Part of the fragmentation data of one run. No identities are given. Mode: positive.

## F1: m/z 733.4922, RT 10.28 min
184.0667|100
733.4902|96
591.5365|38
161.0783|22
297.1116|22
185.0793|21
299.1040|21
481.3893|21
730.5123|21
293.1707|20

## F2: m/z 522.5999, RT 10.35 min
522.5928|100
520.5775|91
385.1762|7
520.4885|6
184.0646|5
447.9911|5
515.7426|5
149.0925|5
456.0277|5
97.0941|5

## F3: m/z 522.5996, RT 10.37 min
522.5931|100
520.5751|57
517.5546|6
140.9018|5
453.2140|5
241.1012|4
296.3413|4
454.2480|4
151.1422|4
366.1354|4

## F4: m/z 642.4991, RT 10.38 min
253.0652|100
213.0695|50
229.0627|40
309.1316|38
181.0426|30
209.0736|29
207.0613|23
211.0531|19
191.0668|18
640.6216|16

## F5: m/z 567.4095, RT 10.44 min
313.1763|100
327.1924|74
567.4018|44
284.2928|33
564.5981|32
565.6115|24
120.9902|22
314.1777|19
329.1876|17
267.2641|17

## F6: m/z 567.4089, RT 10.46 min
313.1777|100
327.1928|86
567.4018|45
564.6067|27
284.2911|23
263.1916|20
328.1953|20
277.2086|16
311.2885|12
120.9899|12

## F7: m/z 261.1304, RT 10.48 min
175.0588|100
176.0604|32
261.1286|30
259.1252|25
248.1384|22
78.9022|21
249.2114|21
220.0957|19
162.0416|18
232.1394|18

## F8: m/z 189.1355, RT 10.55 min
173.1022|100
159.0882|82
174.1116|76
171.0882|75
160.0900|46
146.0846|41
136.0703|39
189.1336|33
148.1060|32
135.0820|32

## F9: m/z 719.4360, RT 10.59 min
497.2790|100
184.0691|73
719.4276|61
578.5237|45
308.1500|41
577.5140|37
498.2784|36
591.4876|31
124.0764|29
191.1281|29

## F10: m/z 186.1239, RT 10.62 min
118.9625|100
173.1009|90
116.9653|87
169.0700|85
159.0871|79
171.0887|76
70.9380|74
184.1067|58
129.0656|55
186.1217|55

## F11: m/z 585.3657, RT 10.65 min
313.1777|100
345.1515|84
312.1717|24
314.1783|19
311.2890|18
346.1553|13
582.5725|13
295.1685|9
347.1477|9
312.2981|8

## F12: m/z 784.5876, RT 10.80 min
184.0677|100
784.5836|11
782.4949|9
204.1438|9
781.5430|8
553.4077|8
576.5978|8
122.0920|7
579.5540|7
185.0761|7

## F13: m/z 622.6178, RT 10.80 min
622.6136|100
338.3414|53
552.3271|49
607.3816|39
620.5836|36
223.1313|33
620.5422|31
311.3166|29
165.0872|28
219.1225|28

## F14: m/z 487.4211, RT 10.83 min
363.7932|100
48.9190|46
142.9389|36
233.8188|33
104.9952|32
179.1350|32
286.2892|31
219.1140|30
318.7857|30
233.1227|29

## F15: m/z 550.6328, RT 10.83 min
313.1778|100
548.6060|85
550.6320|40
109.0585|38
181.0474|30
264.2631|28
291.1912|26
124.0766|25
314.1843|22
476.2908|22

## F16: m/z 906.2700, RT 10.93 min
429.1650|100
355.1270|67
431.1620|62
299.1142|54
239.1355|50
430.1621|34
357.1251|30
372.1859|27
133.1004|26
295.1548|25

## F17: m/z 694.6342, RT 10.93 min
640.3832|100
265.3036|98
692.6222|92
565.4598|83
351.3023|82
690.7769|82
182.1512|80
519.4622|80
308.2095|79
350.2998|79

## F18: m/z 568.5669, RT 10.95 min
181.0445|100
566.6127|62
284.2892|59
268.2722|48
312.3176|44
311.2879|37
311.3167|35
177.1051|34
565.6225|34
300.2925|32

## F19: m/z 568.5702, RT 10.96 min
566.6218|100
283.2616|92
181.0454|58
300.2839|47
566.5172|42
191.0699|41
312.3300|41
239.1905|40
182.0351|38
284.2874|38

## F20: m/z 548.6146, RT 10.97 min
548.6118|100
546.6067|45
395.2569|20
474.5665|19
482.3037|19
411.2085|18
129.9845|18
268.2973|18
286.2778|17
134.0835|17

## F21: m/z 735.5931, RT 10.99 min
592.5283|100
184.0688|96
391.2573|84
591.5307|51
651.5285|47
175.1074|25
521.3932|25
303.1217|24
141.0845|24
281.1781|24

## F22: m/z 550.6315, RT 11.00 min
548.6117|100
313.1768|40
441.4935|23
548.6583|18
115.9583|18
284.2926|17
133.0790|17
166.0882|17
95.0798|16
442.1668|16

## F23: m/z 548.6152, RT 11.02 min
548.6125|100
546.5921|42
158.0880|23
405.2951|23
289.2335|23
264.2837|22
129.9835|21
103.0618|20
313.1888|20
371.1441|20

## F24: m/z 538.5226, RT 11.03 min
264.2676|100
282.2779|27
265.2706|26
252.2690|23
536.6134|22
535.6024|9
256.2594|7
283.2874|5
298.3422|5
283.2619|4

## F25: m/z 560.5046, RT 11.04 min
560.5078|100
557.5645|36
558.5610|26
557.2988|19
476.9541|19
144.0705|17
177.1048|16
267.2689|16
200.1484|16
266.9203|15

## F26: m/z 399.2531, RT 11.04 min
396.4240|100
397.4283|85
130.1493|47
232.0167|44
352.3510|41
302.7606|40
379.3110|40
343.3159|38
287.0793|37
149.1209|36

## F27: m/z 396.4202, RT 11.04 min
396.4197|100
340.3543|55
130.1546|47
284.2906|42
394.2240|29
266.2820|26
315.0935|25
393.8464|22
217.0558|20
379.3110|20

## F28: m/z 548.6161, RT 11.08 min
548.6102|100
546.5926|25
545.4804|18
546.4388|16
298.3471|16
538.7267|16
121.0655|16
90.9677|15
51.0672|14
402.2268|14

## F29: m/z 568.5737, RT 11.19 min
311.2947|100
129.9850|93
482.0302|91
284.3113|86
252.2657|85
328.1998|85
284.2888|78
133.0768|77
226.9476|77
202.9148|76

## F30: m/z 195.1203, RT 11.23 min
193.1436|100
179.0623|95
98.0907|91
95.8630|88
151.1280|88
171.8444|88
182.0753|85
122.0873|83
152.0417|83
192.0778|79

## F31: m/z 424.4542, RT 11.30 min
424.4496|100
184.8871|24
137.1285|22
191.1368|20
102.0820|18
256.2614|17
219.1111|17
200.1950|16
107.0788|15
151.0676|15

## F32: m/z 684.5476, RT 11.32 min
241.0664|100
239.0494|67
297.1321|30
221.0405|28
295.1167|27
315.1406|26
242.0673|22
197.0753|21
551.3230|18
316.1448|14

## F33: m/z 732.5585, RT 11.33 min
591.5336|100
184.0686|65
712.3832|47
592.5363|39
521.3948|39
391.2593|29
593.5345|26
409.2695|23
711.3678|22
537.5038|22

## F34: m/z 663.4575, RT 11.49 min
607.3902|100
551.3318|54
495.2683|51
552.3310|37
660.6380|34
120.9893|33
661.6539|30
264.2670|29
282.2713|26
661.4830|23

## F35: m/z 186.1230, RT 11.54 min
171.0925|100
172.1059|88
129.0634|70
158.0919|69
169.0726|66
186.1241|54
155.0540|49
132.0780|42
172.1294|42
140.1362|39

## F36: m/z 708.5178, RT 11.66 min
705.5138|100
704.5076|76
663.4440|66
607.3857|57
706.5193|48
665.4705|25
409.2584|24
187.1112|23
180.1022|22
578.3412|22

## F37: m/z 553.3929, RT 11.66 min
313.1760|100
550.6221|79
551.6248|69
264.2670|66
283.2898|40
252.2618|35
549.6123|33
196.1303|29
314.1984|29
366.1216|29

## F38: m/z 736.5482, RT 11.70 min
592.5412|100
663.4565|69
184.0705|50
593.5452|43
591.5374|39
243.9392|39
664.4548|37
226.9462|35
290.7988|33
644.6455|33

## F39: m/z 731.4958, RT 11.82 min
591.5369|100
686.4404|72
687.4429|68
184.0659|48
688.4468|47
592.5356|22
239.2341|21
660.5845|21
685.4261|19
205.1312|18

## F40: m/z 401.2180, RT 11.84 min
352.6750|100
353.6756|90
353.1748|57
354.1769|50
129.9780|41
283.2515|36
215.9821|35
352.7129|34
224.9683|32
333.9367|29

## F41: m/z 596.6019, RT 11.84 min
596.5983|100
311.2911|68
312.3209|42
103.0710|26
330.3543|22
594.5524|21
241.0930|18
314.3281|18
140.0346|17
191.1224|16

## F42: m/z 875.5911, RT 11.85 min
217.1007|100
211.1196|16
214.1189|14
213.1336|11
195.1172|10
218.1044|8
215.1221|7
215.0813|7
212.1373|7
210.1237|7

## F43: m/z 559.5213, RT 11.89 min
559.5173|100
133.0789|11
242.2253|11
135.0000|10
155.0373|10
333.1849|9
203.1555|9
463.7213|9
177.1139|8
555.9702|8

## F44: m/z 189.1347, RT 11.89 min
171.0872|100
159.0851|86
173.1035|77
160.1014|72
146.0873|56
160.0867|51
174.1123|45
172.1080|44
189.1311|31
145.0923|28

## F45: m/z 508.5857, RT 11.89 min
508.5785|100
426.7900|26
381.7916|18
161.1258|17
454.2886|17
357.8138|15
416.2720|15
146.0813|15
361.7953|15
107.9595|14

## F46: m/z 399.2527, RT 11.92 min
129.9810|100
158.9595|77
96.1171|50
188.9787|38
121.0615|37
314.3371|36
189.0055|34
353.0372|33
397.2915|33
255.0185|32

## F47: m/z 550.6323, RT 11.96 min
550.6262|100
548.6107|92
313.1773|54
314.1800|14
548.7237|12
174.0166|9
547.3870|8
538.8281|8
548.0621|8
548.6782|8

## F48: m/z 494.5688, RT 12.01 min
494.5615|100
158.9586|17
193.0665|11
129.9825|10
175.1150|10
128.1358|10
297.1484|10
445.6916|10
492.3709|10
392.2808|9

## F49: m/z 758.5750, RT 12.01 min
184.0669|100
185.0739|30
756.5976|18
328.0370|17
487.3379|17
158.9611|16
218.1778|16
429.0999|16
439.8098|16
333.0467|15

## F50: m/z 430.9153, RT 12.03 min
158.9568|100
129.9807|66
311.2947|66
111.0768|51
106.9616|50
156.9815|50
192.9815|50
261.0775|49
133.0770|47
226.9448|47

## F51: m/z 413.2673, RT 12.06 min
132.8662|100
229.0826|82
371.1932|79
107.9601|78
411.2035|78
411.2910|76
156.9865|73
299.1596|70
226.9525|67
151.0997|66

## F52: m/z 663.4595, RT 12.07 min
660.6464|100
551.3278|64
607.3914|62
661.6501|48
608.3900|43
495.2614|39
282.2767|30
660.5973|29
607.4404|28
616.6049|25

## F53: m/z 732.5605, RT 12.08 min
591.5352|100
592.5360|52
184.0695|50
195.0022|24
729.4838|23
145.0827|22
523.2855|21
131.0805|21
234.8265|21
404.2838|21

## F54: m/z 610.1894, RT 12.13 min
355.0680|100
356.0668|95
311.2915|91
400.9791|74
221.0826|74
239.0901|74
357.0630|61
223.0752|55
285.0076|51
356.6829|49

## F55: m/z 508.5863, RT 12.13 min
508.5819|100
470.9826|21
226.9579|19
303.0877|18
188.0985|18
114.1339|17
262.2585|17
489.8317|17
322.9662|16
463.7953|16

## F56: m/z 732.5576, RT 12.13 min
591.5345|100
184.0686|74
592.5372|32
593.5639|25
309.1304|24
82.0310|23
372.2433|21
417.1300|21
729.4939|20
186.1173|20

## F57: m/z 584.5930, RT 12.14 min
584.5880|100
175.0170|31
158.0873|26
133.0448|22
177.0428|22
205.1129|21
168.0223|20
158.9552|19
419.2171|19
299.2979|18

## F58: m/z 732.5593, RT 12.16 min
184.0664|100
591.5366|93
592.5419|70
136.0822|41
565.5359|36
454.2606|34
193.1211|34
133.0831|32
494.3218|32
407.2225|31

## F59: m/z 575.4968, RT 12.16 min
129.9830|100
573.4505|70
133.9829|53
573.5744|52
113.9491|51
246.1621|51
184.0766|49
184.8818|49
203.1846|49
207.0885|49

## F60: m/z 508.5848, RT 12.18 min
508.5816|100
133.0788|24
172.1081|22
223.1041|21
129.9824|21
506.5720|20
363.7843|20
254.1313|19
429.7911|19
291.8084|18

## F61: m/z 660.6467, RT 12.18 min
660.6469|100
551.3234|30
607.3870|29
589.4612|22
308.2729|21
574.8637|21
159.1341|20
325.2179|20
404.3471|20
239.2461|20

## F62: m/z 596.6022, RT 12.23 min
596.5937|100
312.2899|48
312.3227|48
311.2972|27
301.1601|22
327.3346|22
136.1118|21
212.2296|21
172.1107|20
407.2126|20

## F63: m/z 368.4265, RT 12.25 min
368.4223|100
325.3317|20
109.0937|20
155.1048|20
208.1263|20
100.1036|19
158.9568|18
199.1297|17
129.9772|16
173.0735|16

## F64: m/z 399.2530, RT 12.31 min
129.9805|100
327.1351|48
379.3257|43
205.0638|40
287.1221|39
352.1443|39
355.2237|35
169.8044|33
107.9580|31
142.9988|31

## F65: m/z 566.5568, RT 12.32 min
264.2661|100
282.2742|24
134.9961|16
265.2698|16
312.3192|16
308.3377|12
375.7185|12
299.3041|11
327.2466|11
252.2622|11

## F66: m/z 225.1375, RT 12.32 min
210.1139|100
209.1194|91
225.1365|81
98.9545|60
197.1002|58
211.1145|51
196.1073|49
166.0659|44
223.1163|42
194.0903|38

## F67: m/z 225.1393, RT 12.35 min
210.1172|100
195.0892|67
199.1138|55
156.0652|52
194.0936|50
197.1027|40
209.1048|35
130.1464|34
135.9616|31
178.0850|30

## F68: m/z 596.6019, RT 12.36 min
596.5973|100
311.2892|34
312.3260|20
537.1357|19
243.9385|18
255.0214|18
279.1742|18
172.9688|18
278.8884|16
313.2829|16

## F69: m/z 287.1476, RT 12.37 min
186.0509|100
189.0742|77
175.0600|67
275.1433|61
201.0914|54
154.0758|49
202.0888|47
137.0938|46
158.0600|46
274.1541|46

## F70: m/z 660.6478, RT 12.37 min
660.6422|100
607.3885|37
133.0809|37
280.2590|36
320.8570|34
201.1197|33
94.1183|32
209.1206|32
387.3098|32
257.2184|32

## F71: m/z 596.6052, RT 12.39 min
596.5970|100
312.3240|55
311.2918|21
589.4197|19
159.1372|16
447.3703|16
276.9543|16
228.9555|15
531.4691|15
594.5829|15

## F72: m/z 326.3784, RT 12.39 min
326.3751|100
181.1940|18
107.9577|18
139.1536|18
121.0940|17
270.2018|16
311.1766|16
117.8839|16
190.1286|15
268.2594|15

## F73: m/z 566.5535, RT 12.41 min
264.2650|100
265.2707|28
282.2770|21
295.0706|17
530.5607|17
280.2582|15
333.3197|15
308.1339|15
563.5491|14
252.2621|14

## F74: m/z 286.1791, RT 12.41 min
186.0498|100
146.0526|34
165.1563|23
175.0602|23
200.0652|23
113.0534|22
284.3244|22
229.1720|21
225.1301|19
269.1168|19

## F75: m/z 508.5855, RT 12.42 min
129.9842|100
327.2237|86
381.7965|82
213.1267|80
166.0883|75
290.9362|75
211.0550|72
449.1937|72
197.9686|68
209.1919|65

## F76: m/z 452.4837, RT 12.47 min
452.4773|100
207.9895|26
396.4471|24
242.2735|21
150.0654|19
270.3142|19
383.1825|19
215.2100|19
202.1094|18
226.9322|18

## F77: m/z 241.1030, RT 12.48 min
197.1048|100
224.1235|63
169.0706|60
239.1498|54
209.1068|54
183.0866|53
185.1004|46
210.1195|43
165.0743|42
213.1287|37

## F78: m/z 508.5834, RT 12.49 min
508.5837|100
408.8005|23
122.0985|23
271.3110|20
506.2860|18
110.1035|18
318.7921|18
307.1076|17
426.7944|17
351.1874|17

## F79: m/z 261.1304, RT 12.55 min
175.0603|100
176.0591|26
182.0936|19
245.1194|19
231.1450|18
174.0916|17
174.0548|17
184.0075|16
248.1452|16
222.1329|15

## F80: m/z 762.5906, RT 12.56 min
184.0696|100
762.5952|71
565.5253|49
759.6176|45
196.0100|44
760.5906|44
226.9520|43
159.1359|40
195.0063|39
149.0434|38

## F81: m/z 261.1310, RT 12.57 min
175.0603|100
261.1318|33
245.1115|31
248.1269|31
147.0674|22
104.0498|21
246.1161|21
247.1378|20
146.0582|20
201.1513|19

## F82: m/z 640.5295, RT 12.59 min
640.5329|100
311.2935|87
362.3007|86
103.0698|74
156.1080|70
453.2831|68
135.8692|63
177.1153|63
638.6081|62
245.1619|60

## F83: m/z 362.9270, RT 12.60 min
156.9830|100
158.9584|92
251.0369|50
149.0157|47
163.0692|46
276.2068|46
109.0958|43
129.9807|43
134.9959|42
305.2080|41

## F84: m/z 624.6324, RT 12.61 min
624.6254|100
341.3657|54
338.3373|52
340.3560|47
567.3400|35
284.9782|32
253.1502|32
282.9465|32
311.2979|32
197.9691|30

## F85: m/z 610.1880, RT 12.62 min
355.0677|100
311.2914|82
415.0386|36
221.0775|35
239.0864|32
341.3001|32
82.8964|31
223.0691|27
97.9276|26
282.2794|26

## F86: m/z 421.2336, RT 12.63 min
203.0424|100
314.2020|44
133.0769|43
293.0715|43
198.9862|42
246.1461|42
107.9618|41
217.0924|40
297.2003|40
174.9812|39

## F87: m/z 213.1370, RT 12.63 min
196.0983|100
197.1130|86
169.0743|75
157.0807|65
183.0874|65
180.0788|53
184.0937|53
156.0617|52
182.7855|45
146.0791|44

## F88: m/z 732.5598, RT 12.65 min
591.5374|100
194.9957|45
592.5334|36
134.0887|24
239.1423|23
231.1342|21
730.4955|21
171.1365|21
277.2490|20
215.1445|19

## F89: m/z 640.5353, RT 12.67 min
640.5334|100
362.2994|71
340.2918|58
265.9633|49
283.2641|46
311.2903|45
638.3948|38
283.1818|38
252.8030|33
241.1197|33

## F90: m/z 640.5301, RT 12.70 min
640.5339|100
177.1179|38
637.6570|38
340.9742|37
159.1330|34
575.5448|34
452.2874|32
638.6874|31
304.9721|30
382.2835|30

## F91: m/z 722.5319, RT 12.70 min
705.5064|100
706.5038|95
184.0678|64
619.5319|42
193.1229|40
226.9555|38
379.7553|38
147.0937|36
291.1377|36
102.0581|35

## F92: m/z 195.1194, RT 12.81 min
150.1205|100
180.0547|88
165.1461|82
110.0932|74
120.0714|74
121.0917|73
152.0569|71
176.9077|70
178.0554|68
167.0641|67

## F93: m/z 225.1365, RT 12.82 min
210.1094|100
209.1186|94
195.0962|39
208.1055|38
193.0780|37
197.1074|31
152.0471|30
158.1147|30
183.0846|30
194.0939|28

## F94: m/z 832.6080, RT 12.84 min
832.6005|100
285.0884|32
234.0426|24
184.0752|22
299.0560|22
265.1581|22
339.2760|22
311.2029|22
226.0493|21
237.1851|21

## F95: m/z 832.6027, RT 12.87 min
832.5963|100
652.6241|55
355.0661|47
285.0884|41
185.8258|37
806.5638|35
118.1166|34
378.2608|34
273.1647|33
283.0817|33

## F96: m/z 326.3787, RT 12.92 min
326.3750|100
255.1275|20
175.1277|17
196.2303|17
123.9319|15
186.2180|15
52.9279|15
309.1670|14
273.1646|14
324.1057|14

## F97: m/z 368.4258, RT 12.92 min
368.4208|100
324.3187|31
129.9843|29
172.1677|22
366.2769|21
184.8940|20
356.2074|18
216.9124|16
239.1255|15
351.1041|15

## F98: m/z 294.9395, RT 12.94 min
158.9566|100
226.9496|58
203.1210|50
177.1532|48
141.0818|47
194.1847|47
198.1415|41
90.9673|40
119.0788|39
235.1095|38

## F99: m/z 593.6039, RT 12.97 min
310.3039|100
309.3199|59
311.3044|52
327.3333|47
169.1113|32
312.3145|31
326.2331|31
591.5722|29
177.1053|28
211.0915|28

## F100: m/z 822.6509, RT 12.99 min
822.6402|100
610.4634|38
547.4015|30
521.3829|29
381.1488|25
628.5969|24
297.0926|23
307.0885|22
201.1210|21
480.3740|20

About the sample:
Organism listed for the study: Bacteria
Acquired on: maXis
Study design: Bacterial isolates from cystic fibrosis sputum were grown on artificial sputum medium or ISP2 medium and profiled by LC-MS/MS. The design allows comparing the same kind of isolates across the two media.
Sample: method: maXis LC-MS/MS; material: bacterial culture; medium: artificial sputum medium; health: cystic fibrosis
Data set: CF sputum bacterial isolates
Tags: Cystic Fibrosis isolates
